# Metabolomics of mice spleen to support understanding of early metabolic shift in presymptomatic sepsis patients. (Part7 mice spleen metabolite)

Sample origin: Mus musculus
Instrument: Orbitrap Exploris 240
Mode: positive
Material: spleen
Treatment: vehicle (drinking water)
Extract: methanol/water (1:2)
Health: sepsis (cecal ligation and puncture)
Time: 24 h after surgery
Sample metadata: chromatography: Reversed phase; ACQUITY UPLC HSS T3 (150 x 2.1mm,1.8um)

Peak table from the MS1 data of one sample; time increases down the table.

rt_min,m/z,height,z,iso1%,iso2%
6.45,672.344,8.2e5,-,-,-
6.45,347.171,7.3e5,-,-,-
6.45,636.085,7.0e5,-,-,-
6.45,410.262,6.1e5,2,46,-
6.45,393.250,5.9e5,-,-,-
6.45,794.406,5.0e5,-,-,-
6.45,727.090,4.7e5,-,-,-
6.45,672.678,3.8e5,-,-,-
6.45,383.229,3.5e5,-,-,-
6.46,724.393,3.0e6,2,47,-
6.46,794.906,2.7e6,1,40,-
6.46,202.078,2.7e6,1,9,-
6.46,763.398,2.3e6,1,38,-
6.46,234.133,2.2e6,-,-,-
6.46,724.142,2.1e6,2,126,-
6.46,303.132,1.7e6,-,-,-
6.46,203.086,1.0e6,-,-,-
6.46,877.455,9.1e5,-,-,-
6.46,742.393,8.8e5,2,97,-
6.46,512.584,8.8e5,-,-,-
6.46,579.515,8.5e5,-,-,-
6.46,877.205,8.3e5,-,-,-
6.46,85.326,7.9e5,-,-,-
6.46,579.916,6.8e5,-,-,-
6.46,718.339,6.4e5,-,-,-
6.46,470.297,5.5e5,-,-,-
6.46,965.520,5.4e5,-,-,-
6.46,491.575,5.4e5,-,-,-
6.46,768.539,5.1e5,-,-,-
6.46,579.716,5.0e5,-,-,-
6.46,444.319,4.4e5,-,-,-
6.46,802.430,4.3e5,-,-,-
6.46,965.855,4.2e5,-,-,-
6.46,525.283,4.1e5,-,-,-
6.46,805.898,4.1e5,-,-,-
6.46,730.136,3.6e5,-,-,-
6.46,647.115,3.5e5,-,-,-
6.46,557.366,3.4e5,-,-,-
6.46,454.266,3.2e5,-,-,-
6.47,596.834,2.2e6,-,-,-
6.47,596.584,1.7e6,2,96,-
6.47,316.223,1.6e6,-,-,-
6.47,421.256,1.6e6,-,-,-
6.47,334.140,1.3e6,-,-,-
6.47,600.823,1.0e6,1,24,-
6.47,644.340,9.8e5,2,65,-
6.47,652.854,8.2e5,2,91,-
6.47,597.335,7.4e5,-,-,-
6.47,474.262,7.1e5,-,-,-
6.47,813.414,5.4e5,-,-,-
6.47,803.104,5.0e5,-,-,-
6.47,583.835,4.1e5,-,-,-
6.47,583.377,3.9e5,2,57,-
6.47,666.277,3.3e5,-,-,-
6.48,818.788,1.4e6,3,138,-
6.48,567.290,1.3e6,3,73,-
6.48,267.168,7.4e5,-,-,-
6.48,467.562,6.9e5,3,92,-
6.48,609.337,6.6e5,2,84,-
6.48,71.036,6.3e5,-,-,-
6.48,733.410,6.3e5,-,-,-
6.48,726.125,5.9e5,-,-,-
6.48,700.838,5.7e5,-,-,-
6.48,726.877,5.5e5,-,-,-
6.48,595.663,5.5e5,-,-,-
6.48,547.330,4.8e5,-,-,-
6.48,324.155,4.1e5,-,-,-
6.48,429.234,3.7e5,-,-,-
6.48,968.167,3.4e5,-,-,-
6.49,314.090,1.9e6,-,-,-
6.49,159.092,1.3e6,-,-,-
6.49,185.128,1.2e6,-,-,-
6.49,573.817,8.9e5,-,-,-
6.49,504.796,7.9e5,2,54,-
6.49,768.903,7.3e5,-,-,-
6.49,249.127,6.3e5,-,-,-
6.49,768.652,6.3e5,2,123,-
6.49,117.070,5.7e5,-,-,-
6.49,170.060,5.6e5,-,-,-
6.49,612.320,5.1e5,3,105,-
6.49,636.860,4.5e5,-,-,-
6.49,513.339,4.4e5,-,-,-
6.49,150.058,4.1e5,-,-,-
6.49,489.274,3.9e5,-,-,-
6.49,685.717,3.7e5,3,144,-
6.49,772.902,3.5e5,-,-,-
6.49,536.642,3.5e5,-,-,-
6.49,440.250,3.5e5,-,-,-
6.49,683.627,3.4e5,-,-,-
6.49,555.308,3.3e5,2,70,-
6.49,615.324,3.1e5,-,-,-
6.50,458.309,2.5e6,-,-,-
6.50,538.269,2.3e6,1,25,-
6.50,356.161,1.4e6,-,-,-
6.50,597.882,1.2e6,2,67,-
6.50,748.134,1.1e6,2,63,-
6.50,421.212,1.1e6,-,-,-
6.50,748.384,9.1e5,-,-,-
6.50,316.128,6.7e5,-,-,-
6.50,581.786,6.7e5,-,-,-
6.50,747.883,5.7e5,-,-,-
6.50,732.368,5.6e5,-,-,-
6.50,848.476,5.2e5,3,151,-
6.51,528.936,2.7e6,3,86,-
6.51,227.175,2.5e6,1,14,-
6.51,569.377,1.9e6,1,29,-
6.51,373.281,1.7e6,-,-,-
6.51,285.124,1.1e6,-,-,-
6.51,646.034,1.0e6,3,108,-
6.51,792.900,8.7e5,1,50,-
6.51,776.102,8.0e5,3,161,-
6.51,104.053,7.1e5,-,-,-
6.51,600.338,6.3e5,-,-,-
6.51,559.671,4.9e5,3,139,-
6.51,657.324,4.9e5,-,-,-
6.51,545.771,4.7e5,-,-,-
6.51,429.271,4.7e5,-,-,-
6.51,799.781,4.2e5,3,161,-
6.53,387.260,3.2e6,-,-,-
6.53,533.348,2.6e6,2,56,-
6.53,309.145,2.3e6,-,-,-
6.53,618.098,1.5e6,2,42,-
6.53,540.282,1.4e6,-,-,-
6.53,823.460,1.3e6,3,141,-
6.53,320.124,1.2e6,-,-,-
6.53,244.174,1.1e6,-,-,-
6.53,790.912,9.1e5,-,-,-
6.53,409.242,9.1e5,-,-,-
6.53,288.192,8.9e5,-,-,-
6.53,790.661,8.5e5,2,58,-
6.53,674.404,8.3e5,2,78,-
6.53,527.290,7.6e5,-,-,-
6.53,495.293,5.0e5,-,-,-
6.53,310.174,4.6e5,-,-,-
6.53,632.729,4.6e5,-,-,-
6.53,790.412,4.6e5,-,-,-
6.54,614.077,3.1e6,-,-,-
6.54,613.826,2.4e6,2,105,-
6.54,451.219,2.3e6,1,19,-
6.54,166.086,1.9e6,-,-,-
6.54,818.098,1.5e6,3,168,-
6.54,617.847,1.5e6,2,85,-
6.54,72.081,1.4e6,-,-,-
6.54,530.305,1.2e6,-,-,-
6.54,617.137,1.2e6,-,-,-
6.54,616.936,1.0e6,-,-,-
6.54,617.338,8.8e5,-,-,-
6.54,666.097,8.8e5,3,84,-
6.54,666.348,7.6e5,-,-,-
6.54,174.149,6.8e5,-,-,-
6.54,528.683,6.7e5,-,-,-
6.54,776.665,6.2e5,-,-,-
6.54,446.260,6.0e5,1,27,-
6.54,528.883,6.0e5,-,-,-
6.54,528.482,5.8e5,-,-,-
6.54,627.311,5.5e5,2,42,-
6.54,324.190,5.2e5,-,-,-
6.54,350.172,4.5e5,-,-,-
6.54,457.245,4.4e5,-,-,-
6.54,365.080,4.4e5,-,-,-
6.54,473.201,4.2e5,-,-,-
6.54,937.114,4.1e5,-,-,-
6.54,617.538,4.1e5,-,-,-
6.54,898.103,4.0e5,3,141,-
6.54,837.426,3.7e5,-,-,-
6.54,837.177,3.4e5,-,-,-
6.54,626.811,3.4e5,-,-,-
6.55,642.833,3.4e6,2,43,-
6.55,642.582,2.7e6,2,98,-
6.55,770.668,2.7e6,1,41,-
6.55,631.717,1.6e6,3,101,-
6.55,392.218,1.4e6,-,-,-
6.55,694.851,1.2e6,2,42,-
6.55,614.578,1.1e6,-,-,-
6.55,856.440,1.1e6,3,157,-
6.55,702.838,1.0e6,-,-,-
6.55,694.603,8.5e5,2,109,-
6.55,674.081,8.4e5,-,-,-
6.55,616.736,8.3e5,-,-,-
6.55,673.831,8.1e5,-,-,-
6.55,693.873,8.0e5,2,96,-
6.55,449.240,7.2e5,-,-,-
6.55,702.588,6.9e5,2,127,-
6.55,653.616,6.2e5,-,-,-
6.55,551.688,6.0e5,-,-,-
6.55,887.458,5.9e5,3,168,-
6.55,486.256,5.5e5,-,-,-
6.55,487.290,5.1e5,2,49,-
6.55,416.251,5.1e5,-,-,-
6.55,76.624,5.0e5,-,-,-
6.55,653.865,4.9e5,-,-,-
6.55,76.568,4.8e5,-,-,-
6.55,670.425,4.3e5,-,-,-
6.55,925.801,4.0e5,3,211,-
6.55,471.221,3.4e5,-,-,-
6.55,413.276,3.4e5,-,-,-
6.55,936.446,3.1e5,-,-,-
6.56,320.161,1.5e6,-,-,-
6.56,164.074,1.2e6,-,-,-
6.56,285.205,9.1e5,-,-,-
6.56,381.724,8.3e5,-,-,-
6.56,580.294,8.2e5,3,99,-
6.56,345.213,8.0e5,-,-,-
6.56,485.251,7.3e5,-,-,-
6.56,870.817,6.0e5,3,90,-
6.57,651.916,2.2e6,2,63,-
6.57,434.947,1.9e6,3,57,-
6.57,347.172,9.5e5,-,-,-
6.57,435.211,7.9e5,2,39,-
6.57,554.986,7.3e5,-,-,-
6.57,735.907,4.0e5,-,-,-
6.57,427.255,4.0e5,-,-,-
6.57,594.349,3.4e5,-,-,-
6.58,132.102,2.9e6,-,-,-
6.58,334.176,2.8e6,-,-,-
6.58,282.142,2.3e6,-,-,-
6.58,253.152,2.1e6,-,-,-
6.58,120.081,2.0e6,-,-,-
6.58,501.271,1.5e6,-,-,-
6.58,364.187,1.5e6,1,22,-
6.58,461.334,1.3e6,-,-,-
6.58,656.349,9.2e5,2,66,-
6.58,354.200,8.5e5,-,-,-
6.58,357.243,7.1e5,-,-,-
6.58,201.123,6.6e5,-,-,-
6.58,326.148,6.0e5,-,-,-
6.58,557.984,4.4e5,-,-,-
6.58,554.297,3.7e5,-,-,-
6.59,86.096,2.7e6,-,-,-
6.59,495.318,2.2e6,-,-,-
6.59,727.423,1.7e6,2,75,-
6.59,540.260,1.7e6,2,61,-
6.59,475.349,1.3e6,-,-,-
6.59,774.422,1.2e6,-,-,-
6.59,774.672,1.1e6,-,-,-
6.59,130.086,9.5e5,-,-,-
6.59,295.165,9.2e5,-,-,-
6.59,327.138,7.0e5,-,-,-
6.59,774.172,6.1e5,-,-,-
6.59,483.238,5.9e5,-,-,-
6.59,542.798,5.4e5,-,-,-
6.59,318.202,5.1e5,-,-,-
6.59,738.400,4.8e5,-,-,-
6.59,582.380,4.2e5,-,-,-
6.59,479.250,3.5e5,-,-,-
6.60,267.168,3.2e6,-,-,-
6.60,458.309,2.4e6,-,-,-
6.60,511.346,1.8e6,-,-,-
6.60,655.396,1.5e6,3,117,-
6.60,302.207,1.1e6,-,-,-
6.60,492.814,1.0e6,-,-,-
6.60,384.190,9.3e5,-,-,-
6.60,489.275,8.5e5,-,-,-
6.60,658.816,5.0e5,-,-,-
6.60,472.325,4.9e5,-,-,-
6.60,686.407,3.7e5,-,-,-
6.61,385.245,2.6e6,-,-,-
6.61,415.219,2.5e6,1,23,-
6.61,644.909,2.4e6,2,70,-
6.61,256.166,2.4e6,-,-,-
6.61,257.150,2.3e6,1,14,-
6.61,699.417,2.0e6,2,97,-
6.61,68.869,1.9e6,-,-,-
6.61,296.158,1.9e6,-,-,-
6.61,430.275,1.5e6,3,80,-
6.61,418.217,1.4e6,3,97,-
6.61,68.925,1.3e6,-,-,-
6.61,336.192,1.2e6,1,21,-
6.61,288.192,1.1e6,-,-,-
6.61,331.989,9.9e5,3,61,-
6.61,395.263,9.4e5,-,-,-
6.61,466.614,8.6e5,3,78,-
6.61,440.191,8.4e5,-,-,-
6.61,134.081,6.3e5,-,-,-
6.61,437.201,5.8e5,-,-,-
6.61,651.040,5.6e5,-,-,-
6.61,856.132,5.4e5,-,-,-
6.61,491.799,5.0e5,2,49,-
6.61,592.838,5.0e5,-,-,-
6.61,490.286,4.9e5,-,-,-
6.61,68.980,4.9e5,-,-,-
6.61,187.108,4.7e5,-,-,-
6.61,358.174,3.7e5,-,-,-
6.61,498.340,3.2e5,-,-,-
6.61,199.180,3.2e5,-,-,-
6.61,157.097,3.2e5,-,-,-
6.62,630.805,2.3e6,2,68,-
6.62,646.773,1.4e6,2,65,-
6.62,338.205,1.2e6,-,-,-
6.62,642.350,1.1e6,-,-,-
6.62,405.215,6.0e5,-,-,-
6.62,495.767,5.3e5,-,-,-
6.62,646.271,5.2e5,-,-,-
6.62,657.764,3.9e5,-,-,-
6.63,255.131,3.2e6,-,-,-
6.63,407.228,8.0e5,1,24,-
6.63,399.260,7.2e5,1,22,-
6.63,533.659,5.7e5,-,-,-
6.63,781.454,5.5e5,3,138,-
6.63,557.329,5.2e5,-,-,-
6.63,588.794,4.4e5,-,-,-
6.63,427.198,3.6e5,-,-,-
6.63,173.128,3.2e5,-,-,-
6.65,392.218,2.1e6,1,19,-
6.65,687.885,1.5e6,2,52,-
6.65,687.634,1.0e6,2,130,-
6.65,397.748,1.0e6,2,52,-
6.65,447.228,9.3e5,3,70,-
6.65,732.091,7.2e5,-,-,-
6.65,681.329,5.1e5,-,-,-
6.65,446.276,4.9e5,-,-,-
6.65,429.211,4.8e5,-,-,-
6.65,463.255,4.0e5,-,-,-
6.65,74.483,3.4e5,-,-,-
6.66,690.289,1.8e6,2,80,-
6.66,73.760,1.8e6,-,-,-
6.66,277.118,1.6e6,-,-,-
6.66,676.389,1.4e6,2,65,-
6.66,698.848,1.3e6,2,84,-
6.66,413.276,8.7e5,-,-,-
6.66,350.206,5.8e5,-,-,-
6.66,689.787,5.7e5,-,-,-
6.66,701.280,5.4e5,2,91,-
6.66,669.376,4.4e5,-,-,-
6.67,213.160,3.1e6,-,-,-
6.67,631.844,2.9e6,2,48,-
6.67,631.594,2.3e6,2,98,-
6.67,225.121,2.1e6,-,-,-
6.67,841.790,2.1e6,3,125,-
6.67,382.245,2.0e6,1,17,-
6.67,604.984,1.9e6,3,128,-
6.67,362.211,1.0e6,-,-,-
6.67,171.113,9.3e5,-,-,-
6.67,486.292,8.8e5,-,-,-
6.67,642.373,8.5e5,-,-,-
6.67,443.250,8.5e5,-,-,-
6.67,430.302,7.5e5,-,-,-
6.67,575.778,7.2e5,2,57,-
6.67,532.370,6.0e5,-,-,-
6.67,582.642,4.3e5,-,-,-
6.67,906.159,4.2e5,3,146,-
6.67,397.184,4.0e5,-,-,-
6.67,784.932,3.1e5,-,-,-
6.68,308.160,3.1e6,-,-,-
6.68,290.150,2.0e6,-,-,-
6.68,425.245,1.1e6,-,-,-
6.68,720.146,9.0e5,-,-,-
6.68,510.328,7.8e5,-,-,-
6.68,585.320,5.8e5,-,-,-
6.68,291.134,5.6e5,-,-,-
6.68,566.277,4.9e5,-,-,-
6.68,243.134,4.7e5,-,-,-
6.68,551.888,3.4e5,-,-,-
6.68,601.355,3.3e5,-,-,-
6.68,421.243,3.1e5,-,-,-
6.68,73.703,3.0e5,-,-,-
6.69,689.859,3.2e6,-,-,-
6.69,956.816,2.7e6,3,155,-
6.69,435.259,2.6e6,-,-,-
6.69,267.168,2.6e6,-,-,-
6.69,160.076,2.5e6,-,-,-
6.69,86.096,2.2e6,-,-,-
6.69,813.679,2.1e6,1,69,-
6.69,710.906,1.7e6,2,61,-
6.69,590.969,8.0e5,3,83,-
6.69,157.133,7.3e5,-,-,-
6.69,719.896,6.0e5,2,99,-
6.69,651.346,6.0e5,-,-,-
6.69,474.273,5.5e5,3,93,-
6.69,589.018,5.3e5,3,82,-
6.69,723.610,4.6e5,-,-,-
6.69,539.324,4.3e5,-,-,-
6.69,466.272,3.7e5,-,-,-
6.69,720.649,3.7e5,-,-,-
6.69,609.655,3.5e5,3,104,-
6.69,748.684,3.1e5,-,-,-
6.69,702.836,2.9e5,-,-,-
6.70,239.136,3.1e6,-,-,-
6.70,241.094,2.5e6,1,13,-
6.70,267.134,1.8e6,-,-,-
6.70,224.083,1.5e6,-,-,-
6.70,185.128,9.1e5,-,-,-
6.70,319.109,7.7e5,-,-,-
6.70,366.202,7.6e5,-,-,-
6.70,289.116,4.3e5,-,-,-
6.70,554.811,3.1e5,-,-,-
6.70,416.229,3.1e5,-,-,-
6.70,360.194,3.0e5,-,-,-
6.71,336.138,1.5e6,1,16,-
6.71,480.251,1.1e6,2,52,-
6.71,664.607,8.2e5,-,-,-
6.71,749.409,8.0e5,-,-,-
6.71,749.157,6.6e5,-,-,-
6.71,332.218,6.6e5,-,-,-
6.71,788.909,6.1e5,2,76,-
6.71,412.209,6.1e5,-,-,-
6.71,748.906,4.9e5,-,-,-
6.71,104.053,4.8e5,-,-,-
6.71,606.372,4.6e5,-,-,-
6.72,257.149,2.7e6,-,-,-
